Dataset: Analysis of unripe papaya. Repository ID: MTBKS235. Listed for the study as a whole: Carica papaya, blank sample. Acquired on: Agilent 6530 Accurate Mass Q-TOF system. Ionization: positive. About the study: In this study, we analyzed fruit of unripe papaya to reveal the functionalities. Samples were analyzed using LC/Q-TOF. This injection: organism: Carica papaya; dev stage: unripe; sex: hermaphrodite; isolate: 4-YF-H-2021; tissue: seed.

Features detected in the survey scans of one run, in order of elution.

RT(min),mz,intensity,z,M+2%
14.91,151.949,1.3e3,-,-
14.93,385.227,1.4e3,-,-
14.95,276.142,1.2e3,-,-
14.97,412.275,1.9e3,-,-
14.97,158.000,1.7e3,-,-
14.98,152.035,1.3e3,-,-
15.01,114.090,1.5e3,-,-
15.03,223.986,1.5e3,-,-
15.03,122.963,2.2e3,-,-
15.06,312.162,3.0e3,-,-
15.11,139.039,1.4e3,-,-
15.18,152.035,1.4e3,-,-
15.22,300.197,1.5e3,-,-
15.23,140.952,1.2e3,-,-
15.24,223.987,1.5e3,-,-
15.24,300.200,1.4e3,-,-
15.28,131.161,1.3e3,-,-
15.29,151.948,1.4e3,-,-
15.29,265.152,1.2e3,-,-
15.29,130.963,1.4e3,-,-
15.29,273.188,1.2e3,-,-
15.31,223.987,1.4e3,-,-
15.33,96.960,1.2e3,-,-
15.35,158.000,1.6e3,-,-
15.38,182.973,1.2e3,-,-
15.39,128.023,1.2e3,-,-
15.40,254.172,2.5e3,-,-
15.45,223.987,1.6e3,-,-
15.46,197.078,1.3e3,-,-
15.47,153.946,1.3e3,-,-
15.52,366.126,2.3e3,-,-
15.52,140.952,1.4e3,-,-
15.53,245.184,1.7e3,-,-
15.53,182.971,1.2e3,-,-
15.55,223.986,1.6e3,-,-
15.55,245.182,1.3e3,-,-
15.55,376.157,3.1e3,-,-
15.56,413.117,2.2e3,-,-
15.56,213.110,3.9e3,1,-
15.56,397.143,3.6e3,-,-
15.58,393.192,1.3e3,-,-
15.60,140.952,1.4e3,-,-
15.62,344.225,2.1e3,-,-
15.65,149.953,1.4e3,-,-
15.66,314.120,1.8e3,-,-
15.66,128.023,1.4e3,-,-
15.67,152.068,3.5e3,-,-
15.67,114.090,2.1e3,-,-
15.67,336.103,1.7e3,-,-
15.73,344.224,3.7e3,1,-
15.74,225.074,1.2e3,-,-
15.74,404.151,2.0e3,-,-
15.77,508.127,1.4e3,-,-
15.82,192.063,3.5e3,-,-
15.83,152.034,1.3e3,-,-
15.83,146.059,1.3e3,-,-
15.84,128.026,1.3e3,-,-
15.85,149.954,1.7e3,-,-
15.85,283.072,3.2e3,-,-
15.85,392.070,2.0e3,-,-
15.89,238.177,2.0e3,-,-
15.90,151.947,1.5e3,-,-
15.90,411.122,3.7e3,1,-
15.91,382.073,1.3e3,-,-
15.91,182.970,1.2e3,-,-
15.91,206.059,2.8e3,-,-
15.91,209.078,1.6e3,-,-
15.92,167.068,2.1e3,-,-
15.92,295.163,1.6e3,-,-
15.92,427.096,2.5e3,-,-
15.93,182.967,1.2e3,-,-
15.95,223.987,1.6e3,-,-
15.95,208.131,2.1e3,-,-
15.96,137.058,1.5e3,-,-
15.96,321.091,1.4e3,-,-
15.96,182.973,1.2e3,-,-
15.97,288.141,2.1e3,-,-
16.01,188.090,1.5e3,-,-
16.02,158.000,1.4e3,-,-
16.02,246.176,2.0e3,-,-
16.03,407.233,1.6e3,-,-
16.05,140.952,1.3e3,-,-
16.07,265.153,1.7e3,-,-
16.07,579.143,1.7e3,1,-
16.07,491.344,1.2e3,-,-
16.08,153.032,1.2e3,-,-
16.13,142.999,2.7e3,-,-
16.13,128.024,1.2e3,-,-
16.14,193.144,2.3e3,-,-
16.15,158.001,1.5e3,-,-
16.16,441.140,3.9e3,1,-
16.16,152.035,1.2e3,-,-
16.17,441.137,3.6e3,1,-
16.19,140.951,1.3e3,-,-
16.19,182.974,1.3e3,-,-
16.20,246.177,2.3e3,-,-
16.20,389.254,1.4e3,-,-
16.21,491.343,1.2e3,-,-
16.23,245.183,2.7e3,-,-
16.23,446.199,1.2e3,-,-
16.24,151.948,1.5e3,-,-
16.24,182.967,1.2e3,-,-
16.25,140.953,1.2e3,-,-
16.27,223.985,1.5e3,-,-
16.27,336.206,1.3e3,-,-
16.27,153.032,1.2e3,-,-
16.27,182.969,1.2e3,-,-
16.27,188.091,2.0e3,-,-
16.28,243.121,1.4e3,-,-
16.33,219.111,1.3e3,-,-
16.33,140.952,1.2e3,-,-
16.34,117.091,1.5e3,-,-
16.34,243.128,1.2e3,-,-
16.34,319.204,4.0e3,-,-
16.36,267.077,3.7e3,1,-
16.37,159.021,1.4e3,-,-
16.37,143.030,1.2e3,-,-
16.37,160.044,1.6e3,-,-
16.38,319.707,1.5e3,-,-
16.38,171.990,3.0e3,-,-
16.38,150.538,2.0e3,-,-
16.38,307.044,1.4e3,-,-
16.39,274.090,1.3e3,-,-
16.39,160.545,1.2e3,-,-
16.39,302.066,1.7e3,-,-
16.39,500.102,1.5e3,-,-
16.39,151.537,4.0e3,-,-
16.39,289.026,3.0e3,-,-
16.39,257.544,1.9e3,-,-
16.39,394.074,1.7e3,-,-
16.39,241.077,1.4e3,-,-
16.39,364.133,1.2e3,-,-
16.40,249.554,3.4e3,-,-
16.40,377.143,2.7e3,-,-
16.40,766.111,2.5e3,1,25
16.40,425.188,1.3e3,-,-
16.40,129.506,1.3e3,-,-
16.40,531.057,1.2e3,1,-
16.40,192.063,3.5e3,-,-
16.40,152.036,2.6e3,-,-
16.40,757.132,2.1e3,1,-
16.40,530.055,1.9e3,-,-
16.40,308.040,1.5e3,-,-
16.40,537.043,1.5e3,1,-
16.40,122.059,1.3e3,-,-
16.40,386.557,1.3e3,2,-
16.40,278.027,1.2e3,-,-
16.41,409.052,2.1e3,-,-
16.41,765.110,1.9e3,-,-
16.41,138.511,1.4e3,-,-
16.41,395.069,1.3e3,-,-
16.41,623.619,1.2e3,2,-
16.41,277.027,2.1e3,-,-
16.41,142.532,2.1e3,-,-
16.41,250.052,2.0e3,-,-
16.41,788.080,1.8e3,1,-
16.41,278.023,1.7e3,-,-
16.41,336.984,1.7e3,-,-
16.41,772.109,1.3e3,2,-
16.41,756.130,2.7e3,-,-
16.42,216.049,3.1e3,-,-
16.42,318.078,2.5e3,-,-
16.42,262.057,1.7e3,-,-
16.42,378.569,1.6e3,-,-
16.42,505.088,1.5e3,1,-
16.42,258.076,1.5e3,-,-
16.42,524.055,1.4e3,-,-
16.42,107.044,1.4e3,-,-
16.42,328.212,1.4e3,-,-
16.42,241.074,1.4e3,-,-
16.42,213.016,1.2e3,-,-
16.43,407.234,3.1e3,-,-
16.43,197.038,1.6e3,-,-
16.43,528.044,1.9e3,-,-
16.44,336.988,1.5e3,1,-
16.44,193.076,3.2e3,-,-
16.44,158.003,1.9e3,-,-
16.44,333.013,2.4e3,-,-
16.46,317.041,2.2e3,-,-
16.48,143.003,1.6e3,-,-
16.49,530.106,1.6e3,-,-
16.49,346.074,1.9e3,-,-
16.51,193.141,3.3e3,-,-
16.52,197.078,1.5e3,-,-
16.52,325.136,2.9e3,-,-
16.59,158.001,1.5e3,-,-
16.60,137.077,3.9e3,-,-
16.63,59.050,1.5e3,-,-
16.63,194.080,2.0e3,-,-
16.65,194.083,1.7e3,-,-
16.67,384.087,1.2e3,-,-
16.69,182.965,1.2e3,-,-
16.69,245.183,1.7e3,-,-
16.69,140.952,1.4e3,-,-
16.70,246.178,1.8e3,-,-
16.72,223.986,1.8e3,1,-
16.72,222.145,2.4e3,-,-
16.74,491.342,2.1e3,1,-
16.75,339.100,1.7e3,-,-
16.76,246.676,2.0e3,-,-
